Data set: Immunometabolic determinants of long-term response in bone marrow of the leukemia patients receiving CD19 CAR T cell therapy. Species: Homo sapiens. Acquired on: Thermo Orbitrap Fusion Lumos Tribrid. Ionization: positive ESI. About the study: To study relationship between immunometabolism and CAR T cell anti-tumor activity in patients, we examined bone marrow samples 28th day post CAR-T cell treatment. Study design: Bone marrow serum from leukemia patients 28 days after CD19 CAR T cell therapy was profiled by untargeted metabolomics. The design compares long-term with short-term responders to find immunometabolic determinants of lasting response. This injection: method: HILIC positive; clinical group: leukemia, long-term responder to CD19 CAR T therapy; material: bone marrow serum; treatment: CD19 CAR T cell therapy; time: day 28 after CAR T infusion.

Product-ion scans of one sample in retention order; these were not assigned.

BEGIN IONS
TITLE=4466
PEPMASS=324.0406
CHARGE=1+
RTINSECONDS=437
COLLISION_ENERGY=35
160.0343 100
END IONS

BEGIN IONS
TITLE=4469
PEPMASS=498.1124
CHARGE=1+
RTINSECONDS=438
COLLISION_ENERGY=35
334.1059 16
252.1029 4
170.0999 100
END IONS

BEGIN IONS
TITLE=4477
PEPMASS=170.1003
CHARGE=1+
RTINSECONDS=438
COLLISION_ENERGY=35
170.0998 100
103.5303 4
73.5813 4
73.2295 4
68.4212 5
65.7395 4
65.6327 4
62.7469 5
57.5318 4
52.8071 4
51.6996 4
49.0422 4
42.6309 4
END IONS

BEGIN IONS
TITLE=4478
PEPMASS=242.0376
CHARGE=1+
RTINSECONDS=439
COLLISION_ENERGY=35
160.0339 100
END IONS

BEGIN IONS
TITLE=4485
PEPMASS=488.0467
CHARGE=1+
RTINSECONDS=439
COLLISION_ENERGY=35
324.0400 14
242.0372 4
160.0340 100
END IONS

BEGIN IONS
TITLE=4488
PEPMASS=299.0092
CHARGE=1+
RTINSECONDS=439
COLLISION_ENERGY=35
135.0023 100
END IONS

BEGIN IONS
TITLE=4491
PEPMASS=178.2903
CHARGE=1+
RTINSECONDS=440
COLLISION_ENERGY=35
128.8391 100
110.0928 96
68.0487 91
51.0472 95
END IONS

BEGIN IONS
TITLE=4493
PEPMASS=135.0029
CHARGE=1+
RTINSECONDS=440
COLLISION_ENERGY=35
135.0025 57
115.0471 34
93.1045 32
62.9814 100
61.9807 39
END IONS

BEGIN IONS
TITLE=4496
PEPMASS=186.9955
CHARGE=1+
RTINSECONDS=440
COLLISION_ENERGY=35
181.7784 8
178.2910 100
178.2816 17
140.1518 8
124.2468 7
117.5651 9
110.6548 9
100.6059 8
63.2266 7
59.3761 9
59.3488 10
54.9092 7
52.8327 10
50.3636 8
END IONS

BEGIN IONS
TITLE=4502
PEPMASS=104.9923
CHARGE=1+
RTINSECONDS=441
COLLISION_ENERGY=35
92.6175 33
64.0155 100
59.3394 39
54.7877 36
54.5266 30
52.9362 32
50.8465 29
50.7257 67
45.6536 34
43.6930 31
END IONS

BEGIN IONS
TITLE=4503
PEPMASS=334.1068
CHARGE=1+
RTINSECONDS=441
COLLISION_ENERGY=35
170.1001 73
169.9856 100
END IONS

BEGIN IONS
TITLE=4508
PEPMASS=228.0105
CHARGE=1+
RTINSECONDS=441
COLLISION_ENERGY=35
104.9919 100
END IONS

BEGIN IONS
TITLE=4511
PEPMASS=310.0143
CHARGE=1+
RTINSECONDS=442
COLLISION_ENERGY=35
186.9951 17
104.9920 100
END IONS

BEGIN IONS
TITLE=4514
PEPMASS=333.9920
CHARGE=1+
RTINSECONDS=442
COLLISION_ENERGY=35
170.1001 36
169.9856 100
END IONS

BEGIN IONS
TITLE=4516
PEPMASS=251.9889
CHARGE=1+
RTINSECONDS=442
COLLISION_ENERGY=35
170.1002 13
169.9856 100
END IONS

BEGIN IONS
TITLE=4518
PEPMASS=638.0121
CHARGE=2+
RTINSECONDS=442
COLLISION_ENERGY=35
597.0099 4
515.0069 25
434.0071 3
433.0040 36
351.0011 7
270.0013 5
268.9982 100
186.9952 62
104.9921 29
END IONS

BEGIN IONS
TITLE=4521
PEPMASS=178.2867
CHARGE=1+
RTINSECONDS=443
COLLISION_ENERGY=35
178.2896 100
111.5063 54
99.3757 49
77.7952 53
70.1174 60
57.1490 56
50.9480 56
50.7257 62
50.3761 56
49.1180 57
49.1114 53
48.3267 51
47.3537 50
44.1215 57
END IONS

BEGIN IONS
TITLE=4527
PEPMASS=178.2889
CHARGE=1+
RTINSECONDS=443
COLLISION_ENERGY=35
178.2922 100
160.9749 46
130.6956 60
115.4270 46
106.5547 48
106.1144 44
77.6577 51
63.7678 55
48.8309 45
46.8351 43
44.1762 48
END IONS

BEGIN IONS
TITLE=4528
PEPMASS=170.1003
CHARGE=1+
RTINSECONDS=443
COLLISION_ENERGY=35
170.0998 100
153.8296 19
140.0713 19
END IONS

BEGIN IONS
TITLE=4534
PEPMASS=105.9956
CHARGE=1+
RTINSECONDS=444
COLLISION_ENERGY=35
99.1057 94
76.0165 98
51.0145 100
47.9249 91
END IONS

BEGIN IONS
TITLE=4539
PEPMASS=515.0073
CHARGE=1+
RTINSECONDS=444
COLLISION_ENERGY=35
268.9982 99
186.9952 82
104.9921 100
END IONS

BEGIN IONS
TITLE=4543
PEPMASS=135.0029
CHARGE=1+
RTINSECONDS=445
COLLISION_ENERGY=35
99.7752 76
76.6545 70
71.1071 78
70.9567 74
66.6549 81
62.9814 100
50.8431 79
44.3201 71
43.6538 71
42.6738 66
42.5207 75
41.9706 66
END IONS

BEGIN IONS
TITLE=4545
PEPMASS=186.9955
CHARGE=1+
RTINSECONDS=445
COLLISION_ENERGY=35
104.9919 100
END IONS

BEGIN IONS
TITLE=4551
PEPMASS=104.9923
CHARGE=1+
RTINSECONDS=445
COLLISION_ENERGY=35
81.3680 24
77.3033 26
74.3844 22
67.2215 28
64.0155 100
49.0031 24
48.0123 24
44.8372 23
43.8802 27
END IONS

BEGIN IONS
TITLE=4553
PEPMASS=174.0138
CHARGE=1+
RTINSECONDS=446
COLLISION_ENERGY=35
174.0137 95
154.0279 77
114.0105 68
56.8953 69
44.0492 100
END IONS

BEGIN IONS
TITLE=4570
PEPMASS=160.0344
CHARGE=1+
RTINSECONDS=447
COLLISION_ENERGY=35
160.0340 100
116.0568 13
109.0101 14
55.0390 15
END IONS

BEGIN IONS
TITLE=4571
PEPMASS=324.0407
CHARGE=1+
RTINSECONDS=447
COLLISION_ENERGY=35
174.0133 6
160.0340 100
END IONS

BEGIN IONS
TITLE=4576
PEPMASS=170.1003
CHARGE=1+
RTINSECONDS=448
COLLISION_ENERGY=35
170.0999 100
139.9747 14
128.9533 15
111.0914 42
95.1237 14
70.0649 35
68.0492 29
55.0839 14
44.9246 13
END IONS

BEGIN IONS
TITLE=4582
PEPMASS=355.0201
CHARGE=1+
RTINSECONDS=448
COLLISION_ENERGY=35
355.0197 10
189.0043 100
END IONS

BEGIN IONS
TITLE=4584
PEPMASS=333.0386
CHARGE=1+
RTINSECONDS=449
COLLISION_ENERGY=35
228.9969 16
189.0043 100
62.9814 8
END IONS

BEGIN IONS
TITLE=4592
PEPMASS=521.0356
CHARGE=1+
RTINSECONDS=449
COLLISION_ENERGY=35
521.0350 6
355.0199 5
189.0047 100
END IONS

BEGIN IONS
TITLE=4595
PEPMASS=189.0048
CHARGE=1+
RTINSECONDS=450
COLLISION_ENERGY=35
178.2876 100
151.2646 23
138.3463 23
131.3004 21
131.2858 23
120.1945 27
103.8406 27
74.4979 24
74.4799 22
62.9814 78
54.2119 25
50.7255 34
49.5091 22
END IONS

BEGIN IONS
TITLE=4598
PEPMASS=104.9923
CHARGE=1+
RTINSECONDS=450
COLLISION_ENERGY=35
64.0154 100
60.0805 24
58.0649 17
END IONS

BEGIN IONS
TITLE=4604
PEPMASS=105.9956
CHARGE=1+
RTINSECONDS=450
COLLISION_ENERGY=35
88.0755 66
70.0649 100
44.0493 68
END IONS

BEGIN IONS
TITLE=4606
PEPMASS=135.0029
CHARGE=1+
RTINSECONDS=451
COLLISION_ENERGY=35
135.0025 100
102.9936 81
93.0419 85
69.0515 88
61.9259 87
END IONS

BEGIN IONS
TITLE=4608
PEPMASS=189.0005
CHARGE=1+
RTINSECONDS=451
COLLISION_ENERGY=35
134.0925 30
113.9223 32
95.1205 33
62.9814 100
END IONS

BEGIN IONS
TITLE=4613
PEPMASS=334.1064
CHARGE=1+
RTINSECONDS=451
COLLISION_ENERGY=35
170.1001 100
169.9856 8
128.9532 7
END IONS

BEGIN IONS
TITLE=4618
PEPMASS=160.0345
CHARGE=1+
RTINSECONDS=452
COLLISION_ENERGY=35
160.0338 100
65.0800 34
48.0289 25
47.9998 32
END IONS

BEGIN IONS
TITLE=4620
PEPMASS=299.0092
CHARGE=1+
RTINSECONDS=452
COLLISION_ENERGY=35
135.0023 100
END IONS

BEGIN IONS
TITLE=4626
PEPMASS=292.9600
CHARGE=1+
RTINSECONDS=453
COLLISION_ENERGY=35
170.0998 4
128.9531 100
END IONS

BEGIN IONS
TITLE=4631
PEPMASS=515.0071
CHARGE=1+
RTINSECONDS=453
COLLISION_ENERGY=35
268.9979 94
186.9949 83
104.9919 100
END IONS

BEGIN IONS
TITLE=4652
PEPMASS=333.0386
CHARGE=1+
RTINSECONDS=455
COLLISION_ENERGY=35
228.9968 16
189.0043 100
167.0224 3
62.9814 9
END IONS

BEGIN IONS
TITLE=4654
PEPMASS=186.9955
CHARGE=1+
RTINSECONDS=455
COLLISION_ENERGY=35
104.9919 100
END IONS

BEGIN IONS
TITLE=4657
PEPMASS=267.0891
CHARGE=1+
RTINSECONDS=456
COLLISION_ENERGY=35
221.9140 41
192.0557 100
184.9793 96
162.9932 44
END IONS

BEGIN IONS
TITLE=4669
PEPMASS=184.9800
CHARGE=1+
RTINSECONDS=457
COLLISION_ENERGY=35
178.2932 72
178.2842 100
173.2457 37
120.5183 40
93.1475 31
88.0213 35
76.8578 31
70.6824 34
67.0438 31
62.9815 65
53.4935 37
50.7259 52
50.2155 31
42.7303 40
END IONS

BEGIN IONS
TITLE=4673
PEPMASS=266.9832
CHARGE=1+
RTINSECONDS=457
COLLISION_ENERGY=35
246.2120 17
206.0715 18
204.1090 18
192.8836 15
192.0559 100
191.0480 35
180.0198 97
162.9929 47
114.8399 18
61.9589 16
60.0297 14
56.8933 16
END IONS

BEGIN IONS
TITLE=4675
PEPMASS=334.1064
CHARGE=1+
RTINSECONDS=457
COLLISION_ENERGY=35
170.1002 100
169.9857 6
128.9533 12
104.9921 6
END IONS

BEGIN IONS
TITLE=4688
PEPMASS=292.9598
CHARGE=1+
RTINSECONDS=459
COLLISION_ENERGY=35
170.0994 3
128.9530 100
END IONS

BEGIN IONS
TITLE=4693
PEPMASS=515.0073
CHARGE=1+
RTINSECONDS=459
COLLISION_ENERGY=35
268.9983 100
186.9953 83
104.9922 97
END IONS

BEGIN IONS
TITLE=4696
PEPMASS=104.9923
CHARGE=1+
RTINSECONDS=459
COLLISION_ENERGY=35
95.0490 27
64.0155 100
60.0806 52
58.0649 67
50.0757 27
44.0494 37
END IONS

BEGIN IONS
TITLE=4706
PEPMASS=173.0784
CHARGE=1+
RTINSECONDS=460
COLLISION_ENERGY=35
173.0778 100
159.1131 14
86.0960 52
53.0329 14
END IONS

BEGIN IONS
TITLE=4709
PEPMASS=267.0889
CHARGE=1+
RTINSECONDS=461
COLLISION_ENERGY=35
190.1239 87
168.9599 97
145.9055 100
52.8951 89
END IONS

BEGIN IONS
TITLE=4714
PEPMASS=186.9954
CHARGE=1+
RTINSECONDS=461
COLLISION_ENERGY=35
104.9919 100
END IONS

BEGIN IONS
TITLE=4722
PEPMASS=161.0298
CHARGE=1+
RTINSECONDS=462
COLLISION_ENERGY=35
161.0291 36
73.0278 12
62.9814 100
56.0441 11
49.0709 10
END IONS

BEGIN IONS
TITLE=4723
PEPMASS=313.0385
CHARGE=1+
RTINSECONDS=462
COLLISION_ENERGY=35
300.1829 27
231.9882 29
231.0343 100
213.0244 56
149.0382 27
149.0178 50
148.0344 33
104.9922 26
97.9309 25
65.0292 28
62.9814 31
50.9278 24
END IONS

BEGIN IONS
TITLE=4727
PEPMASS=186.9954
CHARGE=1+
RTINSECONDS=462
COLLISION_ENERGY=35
179.8935 82
151.0531 78
124.1221 79
68.8999 100
END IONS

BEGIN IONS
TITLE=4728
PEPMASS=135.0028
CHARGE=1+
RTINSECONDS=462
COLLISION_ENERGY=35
125.9426 57
117.1308 51
77.2780 41
70.7175 43
68.9157 47
50.7255 100
46.4372 40
42.6691 46
END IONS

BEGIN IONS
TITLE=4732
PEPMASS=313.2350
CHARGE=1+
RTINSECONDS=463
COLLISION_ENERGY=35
313.2343 100
242.8123 7
231.0346 7
104.9917 6
END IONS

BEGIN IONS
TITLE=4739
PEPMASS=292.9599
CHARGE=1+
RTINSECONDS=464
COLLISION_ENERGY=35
128.9531 100
62.9815 3
END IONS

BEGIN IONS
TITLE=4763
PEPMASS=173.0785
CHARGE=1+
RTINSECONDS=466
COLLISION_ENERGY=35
173.0779 100
113.1335 23
86.0961 60
70.0017 22
END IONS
